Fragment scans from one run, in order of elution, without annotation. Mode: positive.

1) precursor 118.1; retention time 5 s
    m/z (Th)    Intensity
-------------------------
        58.1          100
        42.0           82
        51.6           51
        58.1           15
       112.9           10
        81.2            9
        59.6            9
        42.1            7
        70.8            7
        49.4            7
        84.9            7
       111.0            7
        74.4            7
        81.8            7

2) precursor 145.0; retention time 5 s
    m/z (Th)    Intensity
-------------------------
        62.9          100
        63.0           24
       122.4           12
        40.4            5
        97.3            5
        69.7            5
        59.0            4
        79.6            4
        44.1            4
        89.5            4
       111.7            4
        99.6            4

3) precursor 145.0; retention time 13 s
    m/z (Th)    Intensity
-------------------------
        62.9          100
        75.0           34
        63.0           19
        87.0            6
        75.1            5
        53.9            4
        68.4            4
        85.0            4
        75.1            4
        52.3            4
        42.5            4
        63.0            4
        43.4            4

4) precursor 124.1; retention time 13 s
    m/z (Th)    Intensity
-------------------------
        42.0          100
        83.1           31
       124.1           24
       100.4           15
        44.5           15
        83.1           14
        42.1           13
       117.5           12
        50.3           12
        93.5           11
       115.9           11
        49.0           10
       111.8           10
        54.9            9

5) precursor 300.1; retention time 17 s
    m/z (Th)    Intensity
-------------------------
       106.1          100
       117.6           72
       190.1           50
       104.9           31
       106.1           31
       119.0           30
       194.1           18
       117.6           17
        64.8           17
       189.0           17
        40.5           16
       233.1           15
       113.6           15
        44.2           15
       287.4           14
       126.1           14
       221.0           14
        57.1           14
       103.0           12
        64.0           12
       278.3           12
        45.0           12

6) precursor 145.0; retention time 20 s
    m/z (Th)    Intensity
-------------------------
        62.9          100
        64.3           33
       132.5           11
        57.6           11
        65.9           10
        61.6           10
        99.5            8
        63.0            8
        98.3            8
        54.2            8
       113.5            7
        86.7            7
        65.5            7
        57.7            7
        91.1            6
        68.7            6
        41.9            6

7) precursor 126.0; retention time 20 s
    m/z (Th)    Intensity
-------------------------
        98.1          100
       101.5           93
        83.0           92
        85.0           92
        84.8           83
       115.3           82
        61.8           74
        56.6           74
        48.9           73
        52.9           73
       110.1           73

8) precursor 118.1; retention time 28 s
    m/z (Th)    Intensity
-------------------------
        58.1          100
        42.0           44
        56.0           28
        48.4           24
        57.1           20
        83.5           15
        73.5           11
        47.2            9
        58.1            9
        42.1            8
        45.0            8
        58.1            7
        49.2            7
       106.9            7
        43.1            6
       118.2            6
        68.3            6

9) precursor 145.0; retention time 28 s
    m/z (Th)    Intensity
-------------------------
        62.9          100
       106.2           15
        63.0           11
        50.7           11
       122.0           11
        64.9           10
       114.8           10
       107.7            7
        62.2            7
        77.6            7
        79.3            7
       115.8            7
        71.5            7
        88.0            7
        81.5            7
       101.1            7
       136.3            6
       141.8            6

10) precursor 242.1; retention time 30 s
    m/z (Th)    Intensity
-------------------------
       106.1          100
        93.1           49
       126.9           40
        77.0           29
       216.3           12
        41.7           12
        56.5           11
       161.0           11
        49.0           10
       179.9           10
        77.1           10
       227.6            9
       194.2            9
       127.0            9
        83.4            9
       165.6            9
       178.7            9
       194.9            9
       146.7            8
       132.0            8
       189.7            8
       102.6            8

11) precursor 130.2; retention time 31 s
    m/z (Th)    Intensity
-------------------------
        41.0          100
        57.1           12
        45.0           12
        50.3            5
        41.1            5
        41.6            4
        57.1            3
        60.2            3
       121.0            3
        85.5            3
        64.4            3
        47.4            2
       112.6            2
        57.1            2
        68.1            2
        45.1            2
        60.3            2
        70.3            2
        77.8            2

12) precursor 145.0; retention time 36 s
    m/z (Th)    Intensity
-------------------------
        62.9          100
       101.1           14
        71.4           13
        41.6           12
        91.5           12
        63.0           12
        56.8           11
       104.6           11
        46.0           10
        68.4           10
       134.2           10
        95.5           10
       137.8            9
       129.6            9
        87.0            9
        55.6            9
        59.1            9
       109.9            8
        98.0            8

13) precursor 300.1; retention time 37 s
    m/z (Th)    Intensity
-------------------------
       106.1          100
       300.1           41
        82.0           21
       138.1           19
       106.1           19
       108.1           18
        77.8           17
        93.0           16
       191.9           12
       201.5           12
       186.0           11
        49.9           11
       152.6           10
        78.8           10
       137.0           10
        42.0            9
        42.1            8
        85.3            8
        90.7            8
       280.8            8
        55.7            8
       287.9            8

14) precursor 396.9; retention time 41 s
    m/z (Th)    Intensity
-------------------------
       229.9          100
       141.0           36
       118.5           21
        89.1           18
        62.9           18
       105.7           18
       109.0           17
       203.2           16
       111.1           15
       169.2           15
       145.8           15
       109.9           14
        89.1           14
       111.1           14
       282.5           13
        59.5           12
       168.0           12
       111.0           12
       195.7           12
       196.9           11
       136.8           10
       174.3           10

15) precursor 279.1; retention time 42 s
    m/z (Th)    Intensity
-------------------------
       201.0          100
        77.0           78
       173.0           51
       279.1           46
        95.0           29
       153.1           27
       127.1           27
       128.1           25
       171.3           12
       129.1           11
       171.4            9
       154.1            9
       102.7            7
       150.9            7
       249.5            7
       149.0            7
        61.8            6
       201.2            6
       171.0            6
        77.2            5
        77.6            5
       118.7            5

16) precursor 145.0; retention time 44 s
    m/z (Th)    Intensity
-------------------------
        62.9          100
        79.5           20
        64.9           17
       133.9           17
        53.8           15
        63.0           14
       109.2           11
       128.0           11
        53.8           10
        63.0           10
        81.1            9
        69.9            9
        51.9            9
        92.5            9

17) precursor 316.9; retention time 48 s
    m/z (Th)    Intensity
-------------------------
        88.0          100
        73.0           36
       133.3           31
       122.1           31
        55.0           26
        90.5           14
       197.1           13
       149.7           12
       246.8           12
        88.4           12
       142.0           11
        87.8           11
       272.1           11
       221.6           10
        40.8           10
       314.1            9
       257.3            9
        88.9            9
       178.0            9
       122.1            8
       171.2            8
       186.0            8

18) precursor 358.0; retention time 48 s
    m/z (Th)    Intensity
-------------------------
        88.0          100
       106.1           32
        88.1           16
        71.1           14
       245.1           12
       283.3            8
       142.6            7
        71.1            6
        70.3            6
        45.6            6
        88.1            5
       116.6            5
       260.5            5
       142.6            5
       173.9            5
        83.6            5
       163.1            5
       198.5            4
       114.5            4
       311.9            4
       160.0            4
        58.1            4

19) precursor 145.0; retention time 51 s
    m/z (Th)    Intensity
-------------------------
        62.9          100
        52.4            8
        63.4            7
       116.8            5
        57.5            5
        83.8            4
        44.2            4
       125.4            4
       111.6            4
       102.5            3
        61.3            3
        66.8            3
        40.5            3
        74.1            3
        97.1            3
        42.4            3

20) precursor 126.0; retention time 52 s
    m/z (Th)    Intensity
-------------------------
        66.0          100
       100.6            8
        44.1            8
        64.9            8
       115.7            7
        68.3            7
        91.8            7
       105.4            7
        62.6            6
        51.5            6

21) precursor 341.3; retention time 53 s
    m/z (Th)    Intensity
-------------------------
        83.1          100
       198.2           41
        93.1           41
       216.2           37
        95.1           20
       196.2           16
       100.5           13
       155.5           11
       100.1           11
       139.1           11
       123.1           11
       181.1           10
       198.2            8
        47.8            8
        43.3            8
       110.3            7
       119.7            7
        55.0            7
       245.7            7
       216.6            6
       215.4            6
        47.1            6

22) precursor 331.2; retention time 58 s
    m/z (Th)    Intensity
-------------------------
       331.2          100
       301.2           59
        59.1           52
       331.1           26
       300.2           24
       135.1           23
        56.9           15
       303.5           15
        59.1           14
        81.3           13
       113.8           11
       315.2           11
       147.6           11
       143.8           11
       312.0           11
       258.1           10
       301.7           10
        41.0           10
        92.3           10
        59.2           10
       158.1           10
       246.4           10

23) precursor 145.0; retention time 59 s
    m/z (Th)    Intensity
-------------------------
        62.9          100
        63.0           14
        56.5           11
       104.0            7
        48.6            5
        78.6            4
       104.5            4
        80.2            3
        63.0            3
        47.6            3
       104.7            3
        69.1            3
       104.0            3
        57.1            3
        76.7            3

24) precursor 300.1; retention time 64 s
    m/z (Th)    Intensity
-------------------------
       106.1          100
       111.1           39
       300.1           33
       160.1           31
       159.0           19
       134.0           15
       107.0           13
       134.1           10
       106.1           10
        73.3           10
       103.7            8
       106.3            8
       118.3            8
       144.4            8
        43.9            8
        76.5            8
        43.9            7
       300.2            7
        85.7            7
        74.5            7
       130.9            7
       265.0            6

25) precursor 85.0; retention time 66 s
    m/z (Th)    Intensity
-------------------------
        54.2          100
        45.9           88
        43.7           73
        40.0           57
        54.9           51

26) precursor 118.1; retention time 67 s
    m/z (Th)    Intensity
-------------------------
        58.1          100
        58.6           21
        42.0           13
        71.1            7
       100.0            6
       106.0            6
        41.3            6
        84.4            6
        48.7            6
        71.2            6
        88.8            6

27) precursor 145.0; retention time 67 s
    m/z (Th)    Intensity
-------------------------
        62.9          100
        58.3           18
        63.0           12
       119.1            9
        59.5            8
       129.3            7
       142.7            6
        83.5            6
       139.7            6
        58.5            6
        90.7            6
        84.9            6
       119.5            5
        51.4            5
        72.4            5
        87.5            5
       113.7            5

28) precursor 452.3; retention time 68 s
    m/z (Th)    Intensity
-------------------------
        89.1          100
       155.1           74
        45.0           67
       163.1           59
        57.1           23
       145.1           19
       107.1           17
        73.1           17
       111.0           16
       173.1           16
       101.1           15
        55.1           12
       217.1           11
       317.2            8
        83.0            7
       137.1            7
       157.1            6
       255.2            6
        41.0            6
       261.1            6
        73.0            6
        67.1            5

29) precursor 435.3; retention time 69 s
    m/z (Th)    Intensity
-------------------------
        89.1          100
       155.1           63
        45.0           38
       173.1           16
        57.1           15
       139.1           15
       111.0           13
        73.0           11
       137.1           11
        55.1            8
       395.3            8
       262.1            6
       107.1            5
       262.2            5
       138.6            5
       335.2            4
        51.9            4
        89.1            4
       107.1            4
       111.1            4
       202.4            4
        70.9            4

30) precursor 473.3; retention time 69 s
    m/z (Th)    Intensity
-------------------------
       473.3          100
       210.2           46
        89.7           37
       473.3           26
        54.7           21
       216.8           20
       241.4           20
       442.7           18
       326.1           17
       387.5           17
        73.6           16
        91.3           15
       120.9           15
       420.7           15
       244.1           15
       408.3           15
       267.7           15
       292.7           15
        44.1           15
       159.7           15
       172.5           15
        52.6           15

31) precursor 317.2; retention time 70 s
    m/z (Th)    Intensity
-------------------------
        83.0          100
       127.1           71
        55.1           48
        81.1           33
       111.0           29
       155.1           20
        93.1           18
        92.5           15
       159.8           14
        83.1           13
       106.1           12
       224.9           11
       158.3           11
       148.2           11
       138.3           10
       191.3           10
       259.5           10
       206.1           10
       110.7           10
       149.9           10
       304.5           10
       274.8           10

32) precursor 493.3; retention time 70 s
    m/z (Th)    Intensity
-------------------------
        59.1          100
       306.2           20
       292.0           12
        72.8           12
        59.1            8
       306.2            7
       104.7            7
       273.5            7
       150.9            7
       433.6            7
       181.2            7
        65.2            6
       451.4            6
       281.5            6
       493.0            6
       256.3            6
        55.9            6
        64.7            6
        74.3            6
        93.0            6
       148.8            6
        55.3            6

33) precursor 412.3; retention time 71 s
    m/z (Th)    Intensity
-------------------------
       412.3          100
        91.1           85
        72.1           81
        86.1           28
        57.1           25
        72.1           21
       412.4           13
        72.5            9
       122.1            9
       289.7            8
       219.6            8
        64.0            7
       129.4            7
        84.9            7
       142.6            7
        72.1            6
        57.1            6
        72.2            6
       252.8            6
       382.5            6
       107.2            6
       130.2            6

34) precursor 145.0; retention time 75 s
    m/z (Th)    Intensity
-------------------------
        62.9          100
       106.2           14
        43.6           13
        58.7           13
        64.0           12
        75.8           12
        40.8           11
       100.3           11
        72.5           11
       116.3           10
        43.8           10
       141.8           10
       105.7           10
        85.7           10
        93.9           10

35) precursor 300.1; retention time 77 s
    m/z (Th)    Intensity
-------------------------
       106.1          100
        45.0           29
        93.1           21
       106.1           16
       150.0           15
       300.1           14
       272.1           13
        45.0           12
       106.1            9
       193.2            6
       253.4            6
       139.9            5
       187.5            5
       236.8            5
        87.2            5
       144.7            5
        45.6            5
       147.0            5
       214.7            5
       271.7            5
       130.9            5
       284.3            5

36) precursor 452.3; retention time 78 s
    m/z (Th)    Intensity
-------------------------
        89.1          100
       155.1           98
       163.1           83
       145.1           75
       107.1           44
        73.1           36
       101.1           32
       140.7           23
        87.0           20
       173.1           20
        83.1           17
       155.1           15
       173.5           15
        57.1           13
       145.2           12
        81.1           12
       168.6           12
       101.1           11
       111.0           10
       121.9           10
        57.1           10
        73.5            9

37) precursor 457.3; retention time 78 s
    m/z (Th)    Intensity
-------------------------
       457.3          100
       255.9           10
       209.1           10
       228.5           10
       449.5           10
       146.1            9
       192.1            7
       342.5            7
       191.8            7
       280.2            6
       315.3            6
       145.6            6
        84.8            5
       347.8            5
       422.8            5
       374.9            5
       457.5            5
       446.2            5
       415.2            5
        57.8            5
       137.7            5
       347.4            5

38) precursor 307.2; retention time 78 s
    m/z (Th)    Intensity
-------------------------
       134.1          100
       134.1           17
        89.1           15
       295.5           14
       181.7           14
       119.1           13
       136.6            9
       285.9            8
       155.8            7
       203.4            7
       244.7            6
       244.5            6
       268.5            6
       213.4            5
        59.4            5
       101.7            5
        62.8            5
       257.1            5
        64.9            5
        85.9            5
       210.4            5
       113.2            5

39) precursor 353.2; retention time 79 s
    m/z (Th)    Intensity
-------------------------
       219.8          100
       236.1           14
       137.0            8
        88.3            7
       269.4            6
       276.4            6
       111.3            5
        57.9            5
       299.0            5
       136.0            5
       139.7            5
        52.8            5
       291.3            4
        91.8            4
       147.8            4
        87.3            4
        50.6            4
        49.9            4
       108.9            4
       113.9            4
       140.8            4
       220.0            4

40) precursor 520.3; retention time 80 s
    m/z (Th)    Intensity
-------------------------
       104.1          100
       184.1           58
        86.1           26
       502.3           11
       344.7           10
       104.1            9
       267.8            7
       165.6            6
       519.9            6
       178.4            6
       152.5            6
       184.1            5
        85.3            5
       145.0            5
       280.6            5
        72.8            5
       379.7            5
       461.1            5
       502.4            5
       388.0            4
       302.5            4
        70.5            4

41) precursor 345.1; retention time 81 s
    m/z (Th)    Intensity
-------------------------
        57.1          100
        57.0           56
        57.5           24
       237.1           18
        57.1           11
       159.8           10
        48.1            9
       255.1            9
        60.0            9
        65.5            9
        50.2            8
        98.2            8
       298.6            8
        61.0            7
        89.2            7
       341.4            7
       224.5            7
       149.1            7
        57.8            7
       100.0            7
       208.7            7
       189.1            6

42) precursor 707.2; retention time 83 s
    m/z (Th)    Intensity
-------------------------
        57.1          100
       385.0           93
       467.6           48
       707.2           38
       156.1           32
        41.0           14
       202.3           10
       293.1            9
       634.9            9
       511.0            8
       609.1            7
       128.9            7
        52.0            7
       499.5            7
       446.6            7
       509.8            7
       578.0            7
       168.0            7
        73.4            6
       132.9            6
        57.1            6
        41.0            6

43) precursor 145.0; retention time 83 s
    m/z (Th)    Intensity
-------------------------
        62.9          100
       145.1           11
       131.3           10
       134.5            9
        99.4            9
        50.1            8
       125.2            8
       114.1            8
        81.1            8
       109.0            8
        87.2            7
        49.1            7
        52.0            7

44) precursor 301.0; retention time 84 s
    m/z (Th)    Intensity
-------------------------
       166.0          100
       108.0           33
       301.0           26
       167.0           21
       102.0           17
       109.0           15
       171.0            9
       237.0            8
       122.0            8
       273.1            8
       267.0            7
       268.0            5
       197.9            4
        71.7            4
        69.0            4
       135.0            4
       167.0            4
       123.0            4
       201.2            3
       133.0            3
       108.1            3
       269.0            3

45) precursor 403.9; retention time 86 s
    m/z (Th)    Intensity
-------------------------
       362.9          100
       228.9           84
       242.0           24
       283.3           14
       362.6           10
       385.3           10
       165.0            8
       229.0            6
       365.1            6
       103.2            6
       229.0            5
       283.3            5
       229.3            5
       332.1            5
       168.0            4
        61.9            4
       265.0            4
       365.1            4
       100.1            4
        93.9            4
       155.3            4
       190.0            4

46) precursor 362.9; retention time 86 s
    m/z (Th)    Intensity
-------------------------
       228.9          100
       165.0           58
       197.0           25
       145.8           23
       362.9           18
        89.7           15
        63.8           15
        42.6           13
        96.1           13
       184.8           13
        92.5           13
        64.9           12
        49.3           12
       298.1           12
        87.7           11
       163.0           11
       270.9           11
        79.5           11
       121.1           10
       225.0           10
       192.6           10
       279.0           10

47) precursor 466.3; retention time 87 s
    m/z (Th)    Intensity
-------------------------
       325.3          100
        97.5           48
       413.1           44
       325.3           37
        97.1           35
        59.4           29
        44.1           25
       233.9           23
       340.3           18
       391.9           16
        50.3           15
        46.2           15
       328.8           14
       347.4           14
       151.7           14
       117.7           14
       455.1           14
        88.1           14
       110.8           14
       201.3           14
       113.8           13
       369.4           13

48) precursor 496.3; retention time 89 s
    m/z (Th)    Intensity
-------------------------
       184.1          100
        60.1           37
       184.1           24
        86.1           17
       165.0           16
       185.1           14
        51.6           12
       162.0           12
       134.0           11
        60.1           11
        89.1           10
       131.2           10
       107.3           10
       207.0            9
        88.5            8
        58.3            8
       262.3            8
       324.9            8
       368.5            8
        81.5            8
       160.9            8
       161.4            8

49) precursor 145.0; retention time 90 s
    m/z (Th)    Intensity
-------------------------
        62.9          100
        63.0           16
        81.5            6
        51.5            4
        62.8            4
        49.5            4
        80.9            4
       137.7            3
       111.8            3

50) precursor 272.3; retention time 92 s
    m/z (Th)    Intensity
-------------------------
        43.1          100
       184.1           77
        57.1           73
        62.1           63
        41.0           55
        67.1           41
        44.1           39
       164.1           37
       218.8           28
        69.1           24
       155.4           18
        83.1           15
        63.4           13
       185.1           13
        52.8           13
       217.2           12
        85.6           12
        60.3           11
        59.6           11
        47.4           11
       225.2           11
        62.1           11

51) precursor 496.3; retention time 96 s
    m/z (Th)    Intensity
-------------------------
       184.1          100
       104.1           46
        86.1           15
       496.3           12
       125.0           10
       478.3            9
       155.1            6
       184.1            5
       104.2            4
       173.0            3
        47.8            3
       313.3            3
        43.1            3
       185.1            3
        60.1            3
        95.1            2
        45.0            2
       185.9            2
       157.8            2
       327.6            2
       313.3            2
       176.0            2

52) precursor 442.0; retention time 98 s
    m/z (Th)    Intensity
-------------------------
       116.1          100
       172.1           70
        57.1           61
        60.0           19
       401.0           16
        96.9            8
       172.2            8
        41.0            7
        90.1            6
       168.3            5
       116.2            5
       217.1            4
       130.7            4
       116.2            4
        57.2            4
       214.1            4
        80.5            4
       229.9            3
       197.9            3
       317.6            3
       319.7            3
       116.8            3

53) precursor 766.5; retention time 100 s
    m/z (Th)    Intensity
-------------------------
        89.1          100
       133.1           90
       766.5           88
       221.1           71
       177.1           66
       291.3           61
       474.3           37
       135.1           34
        71.1           34
        57.1           33
       291.2           33
        45.0           32
       513.4           27
       361.3           26
       384.9           25
       167.1           25
        57.1           22
       353.2           22
       323.2           20
       247.2           19
       296.8           19
       675.6           18

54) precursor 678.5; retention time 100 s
    m/z (Th)    Intensity
-------------------------
       133.1          100
        89.1           61
       678.5           26
       661.5           21
        71.1           21
       291.2           21
        85.1           15
       177.1           12
       167.1           12
       247.2           10
       253.2           10
       147.1            9
       335.3            8
       133.2            7
       265.2            7
       289.3            7
        87.0            7
       209.1            6
       131.1            6
       169.2            6
       159.1            5
        89.4            5

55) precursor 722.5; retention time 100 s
    m/z (Th)    Intensity
-------------------------
        89.1          100
       133.1           82
       291.2           66
       722.5           63
        71.1           53
       705.5           28
        85.1           28
       147.1           27
       175.1           26
       177.1           25
       397.2           25
       105.2           16
       161.1           15
       317.2           15
       401.0           14
       283.2           12
       133.1           12
       247.2           12
       579.4           10
        87.0           10
       335.2           10
       661.5            9

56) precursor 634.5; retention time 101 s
    m/z (Th)    Intensity
-------------------------
        89.1          100
       291.2           78
        45.0           71
       133.1           52
        71.1           36
       177.1           26
       634.4           26
        85.1           24
       335.3           23
       617.4           21
        57.1           19
       167.1           19
       111.1           19
       149.1           16
       131.1           14
       247.2           14
       253.1           13
       491.3           12
       165.1           11
       299.2           11
       193.1           11
       619.5           10

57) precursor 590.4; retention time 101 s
    m/z (Th)    Intensity
-------------------------
        89.1          100
       133.1           90
        45.0           86
        85.1           72
       291.2           42
        71.1           41
       247.2           32
       165.1           31
       573.4           29
        91.1           28
       315.2           22
       447.3           22
       177.1           22
       273.2           21
       359.2           21
       179.1           19
       255.2           19
        87.0           18
       131.1           15
       248.2           14
       191.1           13
       211.1           12

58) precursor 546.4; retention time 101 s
    m/z (Th)    Intensity
-------------------------
       133.1          100
       247.2           57
        71.1           55
       121.1           53
        89.1           49
       273.2           39
       291.2           33
       409.8           24
        43.0           24
       221.1           22
       291.0           18
        43.1           18
       177.1           16
       165.1           16
       403.2           14
       147.1           13
       335.3           11
       133.7           10
       245.2           10
       149.1           10
        93.1            8
        45.1            8

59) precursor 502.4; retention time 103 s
    m/z (Th)    Intensity
-------------------------
        89.1          100
       165.1           47
       133.1           37
       209.1           37
        71.1           36
       121.1           30
        45.0           30
        57.1           29
       291.2           22
        85.1           18
       247.2           13
       149.1           12
       121.1           11
       186.0           10
       147.1            8
        45.1            7
       359.2            6
        87.0            6
       119.1            5
       248.2            5
        89.1            5
        73.7            4

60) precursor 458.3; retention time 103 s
    m/z (Th)    Intensity
-------------------------
        89.1          100
        71.1           92
       165.1           82
       121.1           57
        45.0           49
        85.1           43
        57.1           42
       133.1           36
       227.1           25
       129.1           21
       315.2           21
       147.1           20
        87.8           18
       121.1           14
        60.1           13
       165.1           13
        73.1           11
       123.1           11
        55.1           11
       233.0           11
        91.1           10
       209.1            9

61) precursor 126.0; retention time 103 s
    m/z (Th)    Intensity
-------------------------
        82.9          100
        41.0           91
        64.7           56
        54.6           48
        43.2           47
       114.8           47
        82.4           46
       107.3           46
       118.5           46

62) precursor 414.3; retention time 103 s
    m/z (Th)    Intensity
-------------------------
       121.1          100
        45.0           57
        71.1           40
        89.1           32
        43.1           26
       165.1           16
       133.1           11
       271.2           10
        85.1            9
       137.9            9
       121.2            6
        89.1            6
       147.1            6
        93.1            6
       256.1            5
       125.7            5
       147.1            5
       141.1            5
        45.1            4
       206.1            4
       146.1            4
        47.3            4

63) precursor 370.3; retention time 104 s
    m/z (Th)    Intensity
-------------------------
       121.1          100
        45.0           45
       165.1           39
        93.1           26
       121.1           25
        93.1           19
       119.1           17
        85.1           17
        62.8           15
        54.3           14
       128.6           12
        43.1           12
        45.1           11
       227.1           10
        43.1            9
        90.0            9
       325.3            9
        57.1            9
       132.5            9
       209.6            9
       247.2            8
       189.2            8

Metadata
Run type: pooled QC
Method: Q-TOF, positive mode, MS/MS
Project: Metabolomics Workbench ST000339 - GNPS - Metabolites in peritoneal macrophages and bone marrow derived macrophages
Tags: Metabolomics Workbench, ST000339
